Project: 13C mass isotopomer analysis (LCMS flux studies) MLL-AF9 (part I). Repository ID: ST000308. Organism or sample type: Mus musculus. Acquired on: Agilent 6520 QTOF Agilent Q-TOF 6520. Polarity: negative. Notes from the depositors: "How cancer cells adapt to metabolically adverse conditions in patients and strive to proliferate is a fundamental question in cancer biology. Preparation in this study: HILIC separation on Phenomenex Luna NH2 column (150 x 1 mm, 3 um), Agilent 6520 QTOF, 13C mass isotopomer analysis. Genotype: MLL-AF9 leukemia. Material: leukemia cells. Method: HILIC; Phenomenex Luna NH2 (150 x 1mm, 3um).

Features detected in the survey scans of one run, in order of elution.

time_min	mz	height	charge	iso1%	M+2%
0.13	466.146	2.2e3	-	-	-
0.28	284.266	1.3e3	-	-	-
0.30	232.921	1.5e3	-	-	-
0.38	330.081	1.7e3	-	-	-
0.38	293.176	1.4e3	-	-	-
0.50	725.493	1.7e3	-	-	-
0.50	714.188	1.4e3	-	-	-
0.50	517.276	1.3e3	-	-	-
0.53	702.525	1.5e3	-	-	-
0.53	176.044	1.3e3	-	-	-
0.55	445.231	1.3e3	-	-	-
0.56	997.015	2.9e3	-	-	-
0.56	276.049	1.2e3	-	-	-
0.58	249.032	5.8e3	-	-	-
0.58	629.495	1.7e3	-	-	-
0.61	365.030	1.2e3	-	-	-
0.61	249.975	1.2e3	-	-	-
0.63	329.091	2.0e3	-	-	-
0.63	249.973	1.4e3	-	-	-
0.63	479.169	1.4e3	1	44	-
0.63	193.054	1.3e3	-	-	-
0.63	779.578	1.3e3	-	-	-
0.65	659.515	1.8e3	-	-	-
0.65	445.224	1.6e3	-	-	-
0.66	370.241	1.3e3	-	-	-
0.68	311.165	1.3e3	-	-	-
0.70	580.079	1.7e3	-	-	-
0.70	347.092	1.6e3	-	-	-
0.73	260.918	1.9e3	-	-	-
0.75	466.145	2.5e3	-	-	-
0.75	655.547	1.4e3	-	-	-
0.76	851.664	1.7e3	-	-	-
0.76	314.908	1.7e3	-	-	-
0.78	343.065	1.2e3	-	-	-
0.80	217.033	1.3e3	-	-	-
0.81	704.614	2.0e3	-	-	-
0.81	311.169	1.3e3	-	-	-
0.85	316.061	1.3e3	-	-	-
0.88	659.524	2.2e3	-	-	-
0.88	466.172	2.2e3	-	-	-
